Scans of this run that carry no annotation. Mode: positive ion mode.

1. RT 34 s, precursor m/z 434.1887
# peak_mz	Abund
434.187	1.00
169.097	0.15
217.151	0.13
201.070	0.13
153.041	0.13
127.086	0.12
155.078	0.10
170.103	0.09
143.114	0.07
155.118	0.07
215.138	0.06
201.119	0.06
375.144	0.06
203.141	0.06
159.061	0.06
198.162	0.05
235.049	0.05
392.169	0.05
432.227	0.05
306.132	0.05
229.123	0.04
257.198	0.04
189.131	0.04
233.152	0.04
337.269	0.04
166.081	0.04
253.121	0.04
187.107	0.04

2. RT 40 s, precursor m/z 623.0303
# peak_mz	Abund
623.031	1.00
540.004	0.89
331.952	0.41
558.021	0.37
455.988	0.36
125.992	0.32
373.965	0.32
269.937	0.31
415.972	0.29
477.992	0.29
457.981	0.27
289.941	0.27
393.966	0.27
351.963	0.22
285.953	0.20
332.943	0.20
411.983	0.19
311.943	0.19
354.026	0.19
475.999	0.19
265.950	0.18
414.987	0.18
394.044	0.16
164.957	0.16

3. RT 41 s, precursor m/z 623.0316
# peak_mz	Abund
623.037	1.00
540.009	0.98
413.974	0.77
329.963	0.50
477.988	0.49
475.992	0.47
455.989	0.46
331.951	0.45
541.010	0.38
558.025	0.32
415.974	0.28
393.975	0.27
125.992	0.27
479.001	0.22
274.937	0.22
621.314	0.22
292.924	0.17
227.928	0.16

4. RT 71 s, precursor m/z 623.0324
# peak_mz	Abund
540.006	1.00
623.036	0.63
413.975	0.59
475.992	0.58
269.941	0.52
558.014	0.49
331.952	0.34
393.971	0.34
477.991	0.33
351.961	0.30
290.926	0.29
352.942	0.28
415.971	0.27
185.948	0.22
125.991	0.20
329.955	0.19
247.933	0.18
290.002	0.18
496.010	0.18
333.949	0.18
354.936	0.18
311.949	0.17
248.981	0.14
289.942	0.13

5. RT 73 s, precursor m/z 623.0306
# peak_mz	Abund
623.031	1.00
540.005	0.49
393.972	0.32
475.990	0.24
558.016	0.23
477.993	0.21
287.944	0.20
331.954	0.19
245.932	0.19
413.977	0.17
125.993	0.17
455.997	0.16
204.971	0.14
371.961	0.14
373.969	0.13
123.993	0.13
290.926	0.13
333.951	0.13
351.977	0.13
289.940	0.13
519.992	0.12
291.942	0.11
415.974	0.10
268.984	0.10
309.954	0.10
457.979	0.09

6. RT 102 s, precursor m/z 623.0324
# peak_mz	Abund
623.032	1.00
540.004	0.88
393.966	0.40
477.990	0.38
455.982	0.36
415.970	0.34
351.962	0.31
247.933	0.28
413.973	0.25
478.991	0.25
558.016	0.23
318.078	0.21
475.994	0.21
332.951	0.21
350.964	0.21
395.964	0.20
331.950	0.20
246.981	0.19
411.973	0.19
289.949	0.18
373.963	0.18
540.996	0.18
267.941	0.16
457.987	0.15
291.941	0.14
266.997	0.13
477.007	0.13
333.952	0.12

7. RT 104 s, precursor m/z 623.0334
# peak_mz	Abund
623.033	1.00
540.009	0.71
393.972	0.50
287.949	0.38
477.988	0.38
476.000	0.34
413.974	0.34
455.987	0.32
478.985	0.30
331.953	0.28
125.993	0.24
353.949	0.24
351.962	0.23
207.987	0.22
245.935	0.20
415.970	0.19
541.005	0.19
558.017	0.19
289.947	0.16
291.938	0.15
309.953	0.14
457.983	0.14
292.927	0.14

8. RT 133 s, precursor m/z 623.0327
# peak_mz	Abund
623.032	1.00
540.007	0.76
475.993	0.52
393.969	0.50
413.972	0.45
455.988	0.43
331.950	0.37
477.988	0.36
311.943	0.30
309.952	0.27
558.014	0.26
415.971	0.25
416.946	0.24
289.948	0.23
254.929	0.22
373.965	0.21
285.953	0.19
477.012	0.19
457.978	0.19
274.932	0.18
212.920	0.17
329.953	0.17
352.944	0.17
391.977	0.16
288.931	0.15

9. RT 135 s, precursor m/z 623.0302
# peak_mz	Abund
623.030	1.00
540.005	0.97
393.969	0.83
475.990	0.61
455.984	0.48
329.959	0.41
477.987	0.38
558.013	0.33
415.979	0.32
414.965	0.31
287.943	0.28
331.952	0.28
351.954	0.27
373.961	0.26
285.953	0.24
289.941	0.23
269.937	0.21
391.978	0.21
413.975	0.21
493.998	0.20
268.988	0.19
541.007	0.18
333.947	0.17
353.951	0.17
267.934	0.16

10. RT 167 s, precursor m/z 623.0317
# peak_mz	Abund
623.030	1.00
477.987	0.85
540.008	0.62
393.971	0.50
413.973	0.43
558.023	0.34
291.932	0.31
475.992	0.30
331.954	0.29
415.969	0.27
289.947	0.25
455.988	0.23
248.917	0.21
352.938	0.18
519.995	0.17
287.951	0.16
226.975	0.15
311.942	0.15
290.934	0.13
457.982	0.13
329.963	0.13

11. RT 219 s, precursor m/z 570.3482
# peak_mz	Abund
245.112	1.00
570.341	0.21
358.194	0.21
257.089	0.20
185.165	0.18
229.155	0.18
326.246	0.16
246.113	0.12
258.098	0.10
213.161	0.09
568.187	0.09
336.194	0.09
193.098	0.09
213.123	0.08
116.069	0.08
357.223	0.08
441.765	0.08
568.331	0.08
211.141	0.08
338.208	0.08
159.087	0.07
279.137	0.07
407.165	0.07
244.127	0.07
359.192	0.07
180.096	0.06
228.140	0.06
204.072	0.06

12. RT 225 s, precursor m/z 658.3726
# peak_mz	Abund
658.371	1.00
656.362	0.84
653.361	0.61
226.117	0.54
654.369	0.52
215.139	0.43
340.159	0.40
429.258	0.33
244.127	0.30
636.343	0.28
195.116	0.28
173.128	0.26
365.094	0.26
230.113	0.25
655.372	0.25
245.119	0.25
247.050	0.25
655.332	0.23
541.302	0.23
453.239	0.22
137.056	0.22
201.121	0.21
309.200	0.21
212.103	0.20
617.313	0.20
345.127	0.20
318.181	0.20
169.136	0.19

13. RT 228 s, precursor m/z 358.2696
# peak_mz	Abund
227.175	1.00
199.180	0.94
245.184	0.40
358.271	0.15
228.177	0.13
188.106	0.11
133.088	0.10
120.083	0.09
177.111	0.08
166.092	0.06
200.183	0.06
220.152	0.06
130.089	0.06
113.068	0.05
171.187	0.05
246.189	0.05
229.153	0.04
110.070	0.04
210.114	0.04
259.182	0.04
356.206	0.04
157.122	0.04
199.137	0.04
219.151	0.04
234.097	0.04
297.141	0.03
143.121	0.03
185.167	0.03

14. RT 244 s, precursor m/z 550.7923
# peak_mz	Abund
230.114	1.00
229.155	0.53
136.075	0.40
155.082	0.25
235.147	0.21
337.220	0.18
231.117	0.16
217.133	0.15
120.081	0.15
365.222	0.15
183.147	0.14
199.180	0.13
240.170	0.10
326.244	0.10
197.125	0.10
497.274	0.09
263.139	0.09
133.099	0.08
338.229	0.08
245.126	0.08
459.296	0.08
333.178	0.08
328.218	0.07
204.140	0.06
311.140	0.06
213.088	0.06
548.216	0.06
548.296	0.06

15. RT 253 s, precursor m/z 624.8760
# peak_mz	Abund
622.029	1.00
623.033	0.31
169.135	0.13
540.000	0.11
624.880	0.08
197.128	0.08
623.315	0.07
245.121	0.06
604.664	0.06
367.214	0.06
229.154	0.06
622.166	0.05
623.189	0.05
265.160	0.05
591.308	0.05
183.156	0.05
217.129	0.04
203.100	0.04
230.112	0.04
331.191	0.04
166.080	0.04
301.156	0.04
547.295	0.04
477.986	0.04
475.995	0.04
607.292	0.03
181.101	0.03
284.205	0.03

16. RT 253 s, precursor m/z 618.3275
# peak_mz	Abund
230.114	1.00
477.997	0.69
618.325	0.68
185.165	0.58
255.123	0.57
393.220	0.57
299.137	0.55
213.094	0.53
616.315	0.52
161.106	0.49
512.256	0.49
229.152	0.49
213.162	0.45
265.132	0.43
474.226	0.41
615.351	0.41
398.209	0.40
231.111	0.38
159.094	0.37
314.217	0.33
540.002	0.33
353.185	0.31
453.145	0.31
455.989	0.31
558.016	0.31
211.144	0.30
133.088	0.30
395.964	0.29

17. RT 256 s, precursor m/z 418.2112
# peak_mz	Abund
294.135	1.00
418.213	0.61
295.143	0.17
235.123	0.12
416.316	0.08
301.152	0.07
415.265	0.07
380.298	0.06
130.066	0.06
257.184	0.06
406.193	0.06
397.306	0.06
415.313	0.06
120.082	0.05
273.226	0.05
249.139	0.05
309.200	0.05
124.076	0.05
293.126	0.05
217.126	0.04
296.137	0.04
289.146	0.04
159.110	0.04
223.157	0.04
230.079	0.04
304.165	0.04
122.095	0.03

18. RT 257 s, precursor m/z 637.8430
# peak_mz	Abund
229.155	1.00
545.307	0.20
230.155	0.19
583.312	0.17
584.308	0.16
159.093	0.16
331.160	0.12
186.089	0.12
517.307	0.12
358.147	0.11
358.198	0.10
636.299	0.10
355.165	0.10
120.084	0.10
359.158	0.10
387.131	0.09
601.317	0.09
621.295	0.09
185.163	0.08
440.185	0.08
399.237	0.08
177.114	0.08
376.230	0.08
209.088	0.08
343.169	0.08
391.194	0.08
546.314	0.08
333.160	0.07

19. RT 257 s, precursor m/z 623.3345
# peak_mz	Abund
373.176	1.00
589.303	0.64
621.329	0.56
464.218	0.31
497.252	0.31
590.306	0.30
374.179	0.28
465.224	0.19
496.246	0.18
169.133	0.16
197.129	0.15
299.139	0.14
348.207	0.13
406.212	0.13
498.252	0.12
245.114	0.11
346.191	0.10
357.145	0.10
466.230	0.09
591.305	0.08
372.168	0.08
623.332	0.07
358.151	0.07
392.197	0.06
421.236	0.06
447.213	0.05
422.240	0.05
296.201	0.05

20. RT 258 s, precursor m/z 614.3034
# peak_mz	Abund
365.147	1.00
245.114	0.66
614.303	0.43
366.150	0.25
321.157	0.19
197.129	0.14
246.117	0.13
202.083	0.13
169.134	0.12
217.132	0.09
325.153	0.09
313.153	0.08
395.265	0.08
490.229	0.08
367.156	0.07
583.322	0.07
296.197	0.07
322.164	0.06
120.081	0.06
342.180	0.06
396.269	0.05
195.111	0.05
425.257	0.05
209.091	0.05
190.084	0.04
244.129	0.04
297.198	0.04
358.212	0.03

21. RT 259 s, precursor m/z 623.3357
# peak_mz	Abund
373.177	1.00
589.303	0.71
621.329	0.49
464.217	0.27
497.253	0.27
374.178	0.22
590.304	0.22
465.225	0.21
496.244	0.14
348.205	0.13
299.139	0.13
346.190	0.12
466.229	0.11
498.255	0.10
357.146	0.10
406.212	0.09
421.235	0.08
333.183	0.07
591.309	0.07
375.181	0.06
623.332	0.06
392.198	0.05
405.205	0.05
358.149	0.04
197.127	0.04
359.154	0.04
300.141	0.04
467.237	0.03

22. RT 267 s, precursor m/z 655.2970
# peak_mz	Abund
655.297	1.00
359.160	0.75
358.154	0.46
217.120	0.40
482.226	0.30
345.142	0.24
330.156	0.22
331.162	0.22
357.142	0.19
360.164	0.18
180.102	0.15
227.178	0.12
483.228	0.11
332.160	0.11
563.256	0.10
199.181	0.09
456.172	0.09
120.083	0.09
414.165	0.09
198.111	0.08
343.176	0.08
635.278	0.08
271.139	0.08
471.191	0.08
209.092	0.08
301.148	0.08
457.175	0.08
639.309	0.08

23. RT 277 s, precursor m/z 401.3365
# peak_mz	Abund
401.337	1.00
399.321	0.24
383.323	0.08
135.121	0.08
366.297	0.07
343.167	0.06
245.186	0.06
249.219	0.05
348.288	0.05
214.080	0.05
399.272	0.05
381.313	0.05
166.087	0.05
369.243	0.05
387.249	0.05
323.236	0.05
363.278	0.04
382.289	0.04
365.323	0.04
116.071	0.04
156.105	0.04
243.101	0.04

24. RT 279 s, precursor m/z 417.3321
# peak_mz	Abund
417.332	1.00
397.305	0.17
399.320	0.14
400.329	0.13
415.348	0.11
166.086	0.10
256.133	0.09
383.290	0.09
133.100	0.08
379.299	0.08
415.249	0.08
277.217	0.07
182.115	0.07
193.087	0.07
125.087	0.07
161.132	0.05
227.127	0.05
381.303	0.05
200.167	0.05
250.162	0.05
401.303	0.05
159.114	0.05

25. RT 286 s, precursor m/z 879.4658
# peak_mz	Abund
631.311	1.00
879.463	0.63
632.316	0.25
508.241	0.16
506.229	0.10
507.236	0.10
343.163	0.08
633.317	0.08
373.275	0.08
475.220	0.07
755.370	0.07
355.261	0.07
592.313	0.07
427.249	0.06
465.233	0.06
476.329	0.06
613.291	0.06
464.222	0.05
469.216	0.05
475.343	0.04
463.247	0.04
197.131	0.04
395.284	0.04

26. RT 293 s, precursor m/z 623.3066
# peak_mz	Abund
623.307	1.00
540.002	0.41
351.957	0.28
301.153	0.24
393.969	0.21
379.294	0.18
414.175	0.17
621.293	0.17
605.297	0.17
302.158	0.16
468.210	0.16
331.954	0.16
477.986	0.15
475.994	0.13
165.074	0.13
588.286	0.12
621.361	0.12
300.146	0.12
465.221	0.12
299.140	0.11
334.946	0.10
353.951	0.10
287.960	0.10
270.988	0.10
394.974	0.09
158.091	0.09
288.929	0.09
621.412	0.09

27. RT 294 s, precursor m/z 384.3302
# peak_mz	Abund
365.317	1.00
366.319	0.37
348.289	0.12
367.323	0.06

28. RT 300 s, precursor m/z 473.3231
# peak_mz	Abund
473.321	1.00
147.116	0.10
197.130	0.08
120.077	0.06
105.070	0.06
471.310	0.06
109.100	0.05

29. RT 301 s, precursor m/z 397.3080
# peak_mz	Abund
379.295	1.00
397.307	0.61
380.296	0.30
381.309	0.26
395.195	0.18
275.200	0.15
332.259	0.14
289.156	0.14
171.115	0.12
175.109	0.12
151.073	0.12
290.155	0.12
361.283	0.11
131.087	0.11
109.101	0.10
301.223	0.10
158.108	0.10
159.114	0.09
165.091	0.09
133.100	0.09
229.135	0.09
159.081	0.08
395.284	0.08
330.244	0.08
342.243	0.07
253.197	0.07
257.192	0.06
135.080	0.06

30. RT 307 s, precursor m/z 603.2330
# peak_mz	Abund
299.139	1.00
603.232	0.64
329.088	0.45
301.153	0.39
303.133	0.32
601.301	0.26
330.095	0.22
300.141	0.22
328.085	0.16
418.211	0.15
285.122	0.13
477.222	0.12
480.165	0.11
255.112	0.10
476.217	0.10
479.155	0.09
311.136	0.08
344.178	0.07
404.191	0.07
302.163	0.07
243.113	0.07
360.211	0.07
601.211	0.06
180.102	0.06
311.081	0.06
304.138	0.06
305.150	0.05
177.051	0.05

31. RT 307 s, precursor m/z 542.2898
# peak_mz	Abund
162.113	1.00
542.289	0.23
483.212	0.10
163.115	0.09
103.039	0.05
339.172	0.04

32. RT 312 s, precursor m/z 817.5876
# peak_mz	Abund
355.266	1.00
373.276	0.87
356.268	0.54
817.585	0.42
374.278	0.25
799.573	0.11
391.285	0.08
337.253	0.08
245.154	0.07
800.576	0.07
357.269	0.05
213.164	0.04
319.243	0.04
159.116	0.03
371.258	0.03

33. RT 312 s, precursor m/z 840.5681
# peak_mz	Abund
431.278	1.00
432.281	0.26
840.569	0.10
356.266	0.04
355.264	0.04
433.284	0.04
429.260	0.04
449.284	0.04

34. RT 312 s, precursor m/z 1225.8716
# peak_mz	Abund
373.273	1.00
355.264	0.62
817.584	0.51
818.585	0.34
374.277	0.30
356.267	0.14
819.586	0.09
391.283	0.05
337.254	0.03
820.583	0.03
375.277	0.03

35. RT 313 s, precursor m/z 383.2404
# peak_mz	Abund
383.240	1.00
381.311	0.73
363.299	0.54
365.316	0.51
366.322	0.15
367.330	0.15
346.276	0.12
147.079	0.11
368.299	0.09
110.094	0.09
350.300	0.08
381.162	0.08
381.219	0.08
119.087	0.07
364.305	0.07
221.143	0.06
140.115	0.06
98.093	0.06
130.064	0.05
135.116	0.05

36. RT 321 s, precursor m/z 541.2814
# peak_mz	Abund
541.280	1.00
416.195	0.42
358.189	0.38
417.202	0.35
343.168	0.24
328.147	0.23
344.174	0.18
402.180	0.18
251.120	0.15
359.192	0.11
357.179	0.10
266.136	0.08
180.103	0.08
254.145	0.08
313.208	0.08
418.201	0.08
342.155	0.07
245.048	0.07
467.232	0.07
384.162	0.07
345.178	0.07
223.120	0.07
441.328	0.07
329.149	0.07
199.110	0.07
373.212	0.06
239.112	0.06
391.172	0.06

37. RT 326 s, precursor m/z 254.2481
# peak_mz	Abund
254.246	1.00
236.239	0.12
225.241	0.07
224.238	0.07
95.085	0.05
224.130	0.05

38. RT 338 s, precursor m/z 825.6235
# peak_mz	Abund
391.285	1.00
309.258	0.34
355.263	0.32
373.274	0.29
392.288	0.25
337.251	0.18
310.264	0.08
374.276	0.08
356.269	0.07
393.289	0.05
327.266	0.04
319.241	0.04
161.134	0.04
149.132	0.03

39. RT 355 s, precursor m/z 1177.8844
# peak_mz	Abund
357.281	1.00
785.595	0.56
358.284	0.56
786.597	0.35
375.289	0.14
339.268	0.09
787.599	0.08
359.285	0.07
376.292	0.04

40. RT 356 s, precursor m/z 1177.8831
# peak_mz	Abund
357.279	1.00
785.591	0.29
358.281	0.23
786.596	0.13
375.290	0.08
339.267	0.06
359.284	0.04
787.598	0.03

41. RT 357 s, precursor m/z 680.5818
# peak_mz	Abund
288.289	1.00
270.278	0.77
289.292	0.30
271.283	0.21
252.271	0.12
240.262	0.10
289.163	0.09
459.346	0.08
226.252	0.07
425.286	0.06
241.269	0.05
415.264	0.05
449.253	0.05
357.285	0.05

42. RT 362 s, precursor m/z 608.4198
# peak_mz	Abund
357.278	1.00
608.419	0.46
449.255	0.42
467.266	0.32
358.282	0.32
431.247	0.20
450.257	0.17
275.203	0.16
121.101	0.16
468.275	0.13
136.119	0.11
359.289	0.10
261.186	0.10
229.195	0.09
599.407	0.09
181.118	0.09
163.145	0.09
395.228	0.09
413.286	0.08
432.247	0.08
161.128	0.08
135.111	0.08
339.265	0.08
375.288	0.07
421.773	0.07
451.264	0.07
176.152	0.07
222.155	0.06

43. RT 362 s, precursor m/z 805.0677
# peak_mz	Abund
415.283	1.00
416.285	0.20
357.279	0.15
433.292	0.11
608.419	0.05
608.920	0.05
358.281	0.04
410.328	0.03

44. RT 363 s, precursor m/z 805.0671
# peak_mz	Abund
415.282	1.00
416.286	0.19
433.292	0.17
357.278	0.12
358.281	0.04
434.296	0.03
413.268	0.03
410.325	0.03

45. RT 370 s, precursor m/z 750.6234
# peak_mz	Abund
282.280	1.00
300.290	0.78
283.283	0.24
301.294	0.14
252.270	0.09
264.269	0.04
750.622	0.04

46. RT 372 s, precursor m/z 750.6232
# peak_mz	Abund
282.280	1.00
300.289	0.63
283.284	0.22
301.292	0.19
750.620	0.08
135.117	0.06
317.268	0.06

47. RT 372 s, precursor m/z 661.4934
# peak_mz	Abund
362.212	1.00
364.209	0.58
661.493	0.34
363.215	0.24
344.200	0.21
314.190	0.19
300.290	0.17
362.268	0.16
365.214	0.16
327.171	0.15
250.252	0.13
282.280	0.12
329.173	0.11
283.283	0.09
298.274	0.09
317.164	0.08
301.157	0.08
326.192	0.07
339.287	0.07
315.171	0.07
361.269	0.06
464.258	0.05

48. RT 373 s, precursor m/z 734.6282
# peak_mz	Abund
282.279	1.00
300.290	0.89
283.281	0.26
301.291	0.15
252.269	0.07
264.266	0.05
282.325	0.05
302.293	0.05
440.270	0.04

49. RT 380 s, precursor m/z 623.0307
# peak_mz	Abund
623.034	1.00
475.997	0.72
155.011	0.54
413.982	0.44
393.970	0.36
605.287	0.33
558.008	0.32
165.092	0.30
540.010	0.28
331.951	0.26
395.967	0.26
247.932	0.25
621.288	0.25
451.284	0.23
353.947	0.23
269.938	0.22
211.038	0.22
329.959	0.21
234.977	0.20
290.930	0.20
531.231	0.20
457.984	0.19
541.019	0.18
469.287	0.18
494.000	0.17
156.012	0.16
496.002	0.16
477.995	0.15

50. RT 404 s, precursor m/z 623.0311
# peak_mz	Abund
623.028	1.00
540.007	0.97
475.994	0.84
393.976	0.61
289.945	0.58
477.981	0.42
621.309	0.39
541.004	0.38
333.948	0.38
331.950	0.37
351.957	0.36
291.011	0.36
478.999	0.36
455.988	0.35
558.014	0.31
309.011	0.25
415.978	0.25
165.088	0.25
457.982	0.25

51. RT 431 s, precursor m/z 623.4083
# peak_mz	Abund
165.091	1.00
427.358	0.70
428.358	0.30
166.094	0.25
623.413	0.23
605.397	0.18
415.982	0.16
165.120	0.15
540.005	0.14
445.366	0.13
205.122	0.13
191.107	0.13
351.960	0.13
477.991	0.12
329.961	0.12
475.993	0.11
620.446	0.11
311.952	0.11
331.952	0.10
179.049	0.10
291.941	0.10
413.981	0.10
457.980	0.10
429.371	0.09
541.015	0.09
558.022	0.09
455.980	0.08
137.095	0.08

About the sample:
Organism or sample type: Homo sapiens
MS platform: maXis
Study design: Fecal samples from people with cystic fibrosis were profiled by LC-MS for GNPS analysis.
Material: feces
Clinical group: cystic fibrosis
Dataset: CF Fecal study
